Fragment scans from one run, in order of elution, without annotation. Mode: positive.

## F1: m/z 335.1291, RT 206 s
(118.986,56), (123.046,81), (130.043,66), (131.890,25), (134.102,30), (190.131,100), (200.095,58), (219.066,42), (221.082,55), (225.107,59), (234.153,55), (235.131,48), (279.116,53), (291.101,88), (319.191,51), (333.177,59), (333.211,60)

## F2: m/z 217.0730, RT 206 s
(116.943,25), (141.100,80), (156.126,100), (164.061,95), (197.122,49), (198.151,85), (205.014,77)

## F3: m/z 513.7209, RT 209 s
(171.065,68), (173.088,51), (204.058,57), (226.099,65), (254.145,62), (276.152,64), (285.129,48), (315.123,48), (323.232,50), (332.126,52), (452.260,54), (461.567,50), (473.836,50), (488.595,60), (503.812,57), (505.315,71), (511.272,52), (511.329,100)

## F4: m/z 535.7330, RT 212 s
(140.069,73), (242.871,73), (243.151,59), (266.177,69), (321.078,69), (323.150,62), (333.142,63), (403.953,78), (411.092,70), (417.105,75), (449.066,64), (468.118,66), (507.222,71), (511.506,90), (527.800,70), (529.324,64), (533.186,100), (533.797,66)

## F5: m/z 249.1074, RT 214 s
(85.984,89), (125.061,91), (128.990,65), (131.003,65), (141.088,62), (143.000,71), (183.037,62), (184.040,82), (188.098,100), (204.960,87), (218.078,95), (231.139,40), (232.075,65), (247.132,87), (247.172,62)

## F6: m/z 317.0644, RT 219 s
(94.018,34), (131.164,34), (138.032,49), (140.989,45), (158.993,50), (167.026,44), (228.078,40), (231.030,41), (231.073,42), (251.087,49), (252.982,35), (260.096,36), (268.074,37), (283.177,36), (298.192,50), (305.177,55), (306.963,43), (315.225,100)

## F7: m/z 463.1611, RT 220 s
(134.072,34), (138.069,28), (145.070,32), (149.066,31), (156.952,36), (173.101,39), (252.113,35), (269.095,31), (283.167,34), (306.162,30), (307.160,55), (342.362,30), (349.179,100), (352.974,35), (373.171,30), (391.199,35), (447.224,36), (461.274,30)

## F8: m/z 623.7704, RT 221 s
(227.835,56), (259.974,58), (281.141,55), (287.203,61), (371.228,62), (391.189,69), (428.031,68), (441.153,87), (457.136,57), (485.705,56), (495.039,73), (532.070,75), (548.654,68), (603.528,61), (611.306,66), (613.404,69), (620.358,64), (622.208,100)

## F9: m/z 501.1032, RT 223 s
(97.080,12), (108.061,13), (109.025,9), (139.042,10), (143.052,11), (215.029,10), (268.054,11), (275.158,10), (438.715,9), (441.151,100), (441.228,10), (442.148,27), (443.111,10), (443.154,10), (459.169,10), (459.905,9), (498.680,9), (499.254,11)

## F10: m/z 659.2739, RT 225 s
(133.070,40), (174.103,38), (181.055,51), (297.059,47), (343.101,100), (345.110,40), (345.124,37), (401.075,38), (415.299,48), (433.139,45), (567.196,53), (607.519,46), (611.291,37), (642.328,42), (643.201,40), (656.573,39), (657.243,42), (657.364,43)

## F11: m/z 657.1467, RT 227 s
(132.011,27), (140.052,33), (149.062,27), (153.060,30), (181.050,100), (189.101,29), (212.118,25), (268.273,34), (315.152,28), (322.152,29), (343.097,35), (363.163,29), (415.145,26), (496.532,31), (552.034,29), (626.246,27), (635.377,27), (635.668,25)

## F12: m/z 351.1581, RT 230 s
(114.090,23), (149.096,22), (183.099,22), (205.108,41), (241.252,22), (275.187,28), (288.185,23), (291.149,26), (292.151,24), (293.122,23), (298.901,23), (302.130,24), (308.245,28), (322.049,23), (333.208,23), (336.109,28), (343.010,31), (349.197,100)

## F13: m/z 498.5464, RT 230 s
(133.081,32), (166.094,61), (177.125,39), (199.128,32), (209.083,36), (221.136,39), (243.148,36), (254.141,34), (265.169,36), (271.096,100), (283.023,32), (345.872,34), (354.100,36), (377.922,32), (417.150,35), (480.823,36), (482.754,40), (496.301,36)

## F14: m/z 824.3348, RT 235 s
(131.055,82), (186.882,78), (265.088,70), (269.082,73), (345.902,72), (355.127,95), (358.141,77), (429.148,87), (475.133,100), (487.049,100), (493.018,70), (629.192,97), (642.939,80), (727.656,93), (756.269,77), (818.764,78), (819.994,87), (821.425,73)

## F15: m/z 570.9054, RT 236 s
(120.856,69), (199.125,60), (254.137,59), (265.167,61), (277.165,80), (283.197,64), (337.037,76), (345.870,65), (350.991,59), (366.150,67), (402.068,64), (463.262,61), (525.281,78), (528.295,60), (565.317,70), (565.425,61), (568.828,67), (569.340,100)

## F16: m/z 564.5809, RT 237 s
(133.068,61), (177.113,71), (221.145,79), (222.149,64), (243.147,71), (244.055,77), (265.176,58), (294.094,58), (311.137,59), (355.135,69), (375.223,61), (397.929,66), (450.164,100), (466.076,59), (483.699,76), (546.410,56), (561.340,60), (561.684,61)

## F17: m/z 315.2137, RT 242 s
(133.100,5), (139.040,5), (139.961,6), (151.994,5), (165.131,8), (174.950,5), (177.968,7), (179.032,6), (185.054,5), (191.027,6), (197.045,6), (212.202,100), (213.206,36), (257.165,5), (279.233,6), (285.110,8), (295.136,8), (296.087,6)

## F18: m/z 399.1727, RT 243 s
(168.119,50), (189.074,62), (197.137,55), (200.834,50), (228.184,72), (233.168,77), (278.064,42), (324.250,55), (339.167,42), (351.984,45), (352.156,80), (364.261,55), (380.247,59), (381.264,58), (385.215,100), (397.096,94), (397.225,47), (399.171,59)

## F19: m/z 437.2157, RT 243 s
(163.118,57), (192.002,49), (209.077,52), (222.972,65), (224.105,71), (287.200,56), (311.851,48), (351.216,46), (370.202,46), (376.971,53), (402.240,51), (417.810,49), (419.194,54), (419.275,61), (428.811,71), (435.197,61), (435.239,63), (435.269,100)

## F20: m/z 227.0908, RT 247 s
(138.974,62), (160.984,71), (167.111,98), (180.055,66), (180.176,55), (206.044,100), (206.922,98), (208.069,89), (208.169,43), (210.770,52), (225.170,61)

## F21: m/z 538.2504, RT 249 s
(129.069,35), (144.075,36), (198.012,28), (205.086,38), (332.123,28), (349.230,28), (371.159,27), (385.206,28), (480.474,28), (480.989,38), (498.485,32), (498.983,32), (510.508,32), (519.309,34), (520.335,29), (521.352,30), (535.316,100), (536.330,30)

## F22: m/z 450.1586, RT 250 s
(111.054,46), (113.051,35), (137.061,28), (155.077,39), (173.083,30), (233.003,36), (236.078,33), (324.232,32), (335.191,41), (336.193,29), (413.221,49), (426.978,30), (433.209,100), (434.206,79), (447.276,30), (447.304,46), (447.388,29), (448.241,36)

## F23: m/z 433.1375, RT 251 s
(127.079,43), (145.106,52), (155.074,56), (165.969,47), (176.035,43), (235.059,54), (235.095,47), (306.180,52), (333.168,48), (337.973,41), (347.118,74), (371.236,41), (385.081,49), (389.177,41), (401.223,62), (413.213,100), (418.273,46), (431.203,90)

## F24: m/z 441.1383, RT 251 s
(161.101,75), (184.075,64), (211.948,100), (221.056,64), (255.963,75), (283.137,85), (327.094,74), (329.170,69), (342.064,64), (358.148,69), (391.119,88), (393.168,62), (397.132,72), (405.110,62), (409.275,66), (420.237,71), (438.282,67), (439.241,84)

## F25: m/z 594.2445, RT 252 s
(192.065,69), (207.100,68), (221.142,72), (266.171,74), (285.876,100), (297.187,68), (306.110,79), (351.118,81), (370.236,68), (394.688,76), (400.243,67), (411.480,83), (419.258,72), (460.260,85), (498.863,71), (499.174,68), (533.913,68), (569.578,93)

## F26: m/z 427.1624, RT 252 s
(144.080,57), (235.083,66), (244.061,70), (256.107,87), (306.971,64), (317.162,59), (323.669,64), (369.092,77), (385.156,62), (385.308,69), (387.295,74), (395.112,64), (411.734,92), (424.355,61), (425.151,95), (425.243,72), (425.294,100), (425.368,70)

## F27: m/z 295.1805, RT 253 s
(105.071,25), (123.119,29), (135.121,29), (137.134,27), (153.092,32), (160.137,100), (161.138,26), (163.155,21), (235.043,20), (259.167,22), (259.204,20), (261.105,25), (272.001,28), (275.171,23), (275.254,34), (285.103,34), (292.679,30), (293.242,68)

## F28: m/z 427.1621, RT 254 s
(99.049,29), (138.943,32), (153.095,30), (192.084,37), (199.120,30), (208.066,31), (236.173,40), (279.802,36), (283.087,30), (287.274,33), (313.219,37), (350.101,37), (369.204,34), (373.190,31), (394.704,35), (396.002,31), (424.277,35), (425.245,100)

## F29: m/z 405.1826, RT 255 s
(163.044,18), (174.849,25), (180.074,20), (217.154,24), (227.122,21), (245.133,22), (247.161,25), (249.111,20), (288.135,22), (293.190,21), (368.251,24), (369.230,29), (369.285,18), (379.180,21), (385.277,22), (387.127,25), (387.235,100), (388.241,62)

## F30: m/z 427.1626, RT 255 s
(119.095,45), (133.081,56), (166.960,56), (199.983,56), (200.910,49), (213.832,49), (237.052,58), (241.067,66), (284.136,49), (288.926,52), (333.415,68), (337.209,49), (367.160,48), (370.201,66), (384.227,43), (425.230,100), (425.255,97), (425.293,78)

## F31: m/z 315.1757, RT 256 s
(95.063,65), (154.945,34), (155.111,55), (202.119,72), (233.080,32), (255.222,53), (258.971,36), (267.729,18), (269.840,19), (281.192,69), (289.224,68), (290.043,43), (295.135,26), (296.220,30), (313.192,100)

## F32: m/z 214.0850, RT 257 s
(105.993,78), (111.117,72), (117.966,72), (131.007,74), (154.027,67), (164.794,100), (170.974,35), (172.957,85), (173.106,98), (191.054,72), (195.127,59)

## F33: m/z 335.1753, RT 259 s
(97.066,27), (133.104,37), (137.061,50), (167.078,33), (229.843,54), (234.111,47), (236.124,40), (237.083,56), (274.999,41), (291.129,49), (295.159,44), (300.172,30), (304.139,41), (308.241,50), (317.204,24), (319.188,36), (332.918,27), (333.183,100)

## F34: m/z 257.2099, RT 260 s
(123.126,88), (131.007,81), (143.000,39), (153.024,47), (163.163,93), (174.973,93), (186.940,58), (210.958,51), (211.126,23), (214.125,79), (219.208,88), (228.061,60), (233.083,75), (236.094,95), (239.143,53), (247.020,100), (255.111,56), (255.184,54)

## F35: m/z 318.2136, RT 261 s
(116.900,63), (128.108,59), (129.054,78), (151.100,70), (184.988,69), (185.105,59), (199.169,63), (207.174,81), (229.014,46), (238.122,72), (244.020,56), (245.138,69), (258.997,61), (292.941,61), (294.172,26), (295.067,28), (316.225,100), (316.290,50)

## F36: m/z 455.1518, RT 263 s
(115.049,54), (144.082,43), (146.091,75), (171.094,48), (173.096,42), (194.081,54), (200.901,42), (221.136,57), (231.064,54), (231.100,42), (235.080,57), (265.095,43), (301.978,44), (310.176,43), (350.101,44), (370.240,42), (383.174,61), (453.240,100)

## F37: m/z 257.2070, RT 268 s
(98.979,66), (105.999,80), (145.126,59), (149.994,69), (177.096,49), (181.195,46), (187.989,81), (190.090,95), (196.969,76), (198.088,56), (219.211,39), (233.098,61), (237.233,100), (239.146,71), (255.158,68)

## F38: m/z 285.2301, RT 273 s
(117.092,78), (147.013,83), (148.999,100), (149.137,63), (169.088,57), (174.084,65), (181.160,81), (215.202,54), (216.204,81), (220.134,67), (225.140,87), (232.099,98), (247.252,96), (265.253,83), (267.260,78), (268.221,59), (270.288,57), (283.177,69)

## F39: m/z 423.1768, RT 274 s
(237.052,41), (313.198,38), (314.111,37), (355.007,37), (358.077,34), (361.266,33), (364.868,29), (367.290,29), (376.253,44), (391.005,48), (400.131,49), (402.176,37), (403.270,59), (405.235,31), (420.266,30), (421.098,40), (421.192,42), (421.252,100)

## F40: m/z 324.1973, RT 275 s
(115.075,61), (154.025,41), (164.807,45), (178.058,23), (190.134,54), (214.945,36), (229.156,65), (236.005,40), (265.140,20), (267.156,24), (267.270,36), (282.160,48), (285.278,100), (285.311,55), (303.297,61), (305.174,48), (309.171,40), (313.141,65)

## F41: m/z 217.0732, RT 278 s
(125.135,30), (137.929,100), (146.999,72), (157.105,77), (173.017,64), (174.999,82), (176.093,28), (182.010,82), (194.888,62), (215.097,79)

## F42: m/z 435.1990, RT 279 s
(95.899,94), (190.922,52), (208.962,93), (260.919,71), (261.102,57), (334.190,57), (342.694,77), (349.212,49), (355.254,64), (373.006,84), (373.167,57), (386.668,65), (403.134,72), (415.234,54), (433.015,51), (433.214,52), (433.260,100), (435.196,62)

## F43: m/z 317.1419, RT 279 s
(107.089,17), (129.054,25), (131.010,32), (174.976,8), (217.966,18), (245.082,26), (257.015,22), (261.128,26), (278.050,28), (280.092,25), (281.175,19), (297.204,24), (301.190,19), (308.989,19), (313.022,14), (315.000,22), (315.085,13), (315.224,100)

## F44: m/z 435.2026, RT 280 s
(183.142,46), (197.081,44), (213.108,42), (260.886,60), (299.173,75), (303.227,58), (365.279,50), (373.913,51), (393.219,64), (394.238,74), (417.276,51), (418.285,57), (419.226,56), (428.744,50), (433.152,49), (433.217,100), (433.249,60), (433.318,100)

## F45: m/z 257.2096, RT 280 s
(95.050,23), (137.059,58), (153.134,47), (186.002,20), (194.175,56), (211.201,18), (215.012,70), (215.205,50), (216.099,62), (228.013,100), (228.849,73), (237.113,44), (239.143,70), (255.155,36)

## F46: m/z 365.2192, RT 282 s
(126.056,100), (131.938,81), (141.093,61), (207.140,53), (224.141,60), (240.230,55), (262.203,57), (263.200,73), (273.918,68), (276.010,68), (305.213,55), (307.276,68), (314.118,56), (327.155,53), (347.322,60), (353.045,70), (356.178,74), (362.773,90)

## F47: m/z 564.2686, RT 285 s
(171.060,63), (237.138,100), (241.160,49), (243.151,57), (279.247,54), (283.878,64), (311.194,69), (343.118,48), (347.070,61), (358.793,54), (379.212,58), (395.148,51), (409.005,53), (409.235,67), (412.134,72), (447.277,56), (475.698,56), (483.380,69)

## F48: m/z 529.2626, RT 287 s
(100.047,54), (135.093,57), (146.096,75), (169.144,100), (311.281,54), (344.091,68), (353.262,50), (369.275,56), (371.949,60), (419.344,74), (426.099,62), (451.985,53), (481.186,76), (486.351,54), (494.331,50), (505.337,62), (527.293,69), (527.331,59)

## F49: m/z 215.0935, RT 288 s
(90.887,58), (105.058,95), (130.064,75), (144.085,63), (151.114,100), (163.145,75), (171.135,78), (171.159,31), (176.953,73), (184.105,95), (197.990,81), (213.067,56), (213.138,75)

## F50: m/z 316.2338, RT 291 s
(81.084,24), (94.082,18), (109.107,17), (167.034,18), (189.117,21), (197.188,36), (219.096,17), (225.137,22), (232.999,18), (242.085,17), (242.141,21), (246.099,16), (250.251,24), (264.027,21), (280.262,100), (281.268,28), (282.251,17), (298.273,18)

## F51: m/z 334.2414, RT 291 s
(120.072,16), (123.117,13), (174.135,12), (177.091,16), (213.972,11), (227.091,13), (254.244,12), (260.122,13), (265.140,14), (268.262,26), (275.142,14), (277.109,10), (279.204,15), (292.748,11), (298.283,23), (299.273,12), (316.282,100), (317.289,16)

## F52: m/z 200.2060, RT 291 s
(100.927,87), (102.946,51), (108.970,75), (115.058,67), (119.088,65), (141.938,58), (155.113,56), (156.111,100), (158.007,65), (160.014,95), (164.039,87), (173.796,11), (184.108,84)

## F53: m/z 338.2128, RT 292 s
(143.107,95), (194.100,25), (201.028,77), (209.112,68), (210.808,62), (221.038,68), (227.088,77), (233.068,38), (242.113,61), (257.922,75), (259.144,62), (279.155,82), (283.047,11), (283.804,45), (302.777,11), (318.247,50), (335.289,100), (336.307,16)

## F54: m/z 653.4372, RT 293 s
(185.008,14), (192.137,11), (314.703,15), (316.287,10), (317.293,12), (337.201,16), (338.265,100), (338.324,12), (339.270,23), (340.274,17), (370.895,14), (476.905,11), (548.296,12), (551.319,16), (650.379,12), (650.435,10), (651.340,22), (651.377,16)

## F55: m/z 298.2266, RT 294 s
(94.899,30), (98.991,27), (107.090,39), (111.055,37), (115.041,22), (145.128,27), (169.119,25), (233.949,26), (254.127,27), (257.250,100), (258.258,67), (266.327,44), (278.260,27), (280.268,49), (281.262,28), (283.261,32), (296.114,29), (296.169,26)

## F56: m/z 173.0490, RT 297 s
(90.978,87), (130.009,74), (130.128,72), (131.870,83), (132.005,100), (132.073,72), (133.077,53), (140.977,89), (171.063,96)

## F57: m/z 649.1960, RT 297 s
(224.904,98), (227.130,74), (243.154,89), (249.133,69), (294.237,81), (298.183,85), (319.199,69), (327.217,93), (335.191,91), (353.206,70), (403.966,100), (434.939,91), (455.054,80), (455.275,96), (455.322,72), (567.126,98), (589.348,69), (617.196,72)

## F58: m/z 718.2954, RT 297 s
(151.075,88), (221.187,85), (247.014,73), (250.148,73), (251.109,73), (280.992,77), (294.244,80), (300.897,70), (449.742,78), (463.254,77), (486.013,82), (506.954,100), (551.960,83), (579.361,80), (629.917,78), (641.326,72), (715.345,85), (716.438,82)

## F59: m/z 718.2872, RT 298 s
(217.024,93), (287.166,69), (304.966,65), (379.208,87), (387.162,68), (396.244,69), (411.218,81), (417.228,76), (485.193,81), (498.161,66), (508.986,65), (509.978,68), (551.025,68), (595.683,88), (657.326,74), (703.891,84), (707.607,100), (715.322,85)

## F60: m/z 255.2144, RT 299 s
(115.036,75), (115.079,86), (123.082,68), (130.996,79), (169.054,84), (174.992,100), (186.095,70), (193.120,75), (193.914,70), (194.011,74), (194.997,82), (214.989,74), (231.067,70), (233.061,74), (237.214,91), (237.297,75), (239.165,65), (240.203,77)

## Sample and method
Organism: Homo sapiens
MS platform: maXis
Preparation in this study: Moist swabs (50% ethanol), extracted in ethanol-water (1:1); reverse-phase C18 LC, ESI positive, Bruker maXis Impact MS/MS.
Clinical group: healthy
Material: skin swab
Extract: ethanol-water (1:1)
Method: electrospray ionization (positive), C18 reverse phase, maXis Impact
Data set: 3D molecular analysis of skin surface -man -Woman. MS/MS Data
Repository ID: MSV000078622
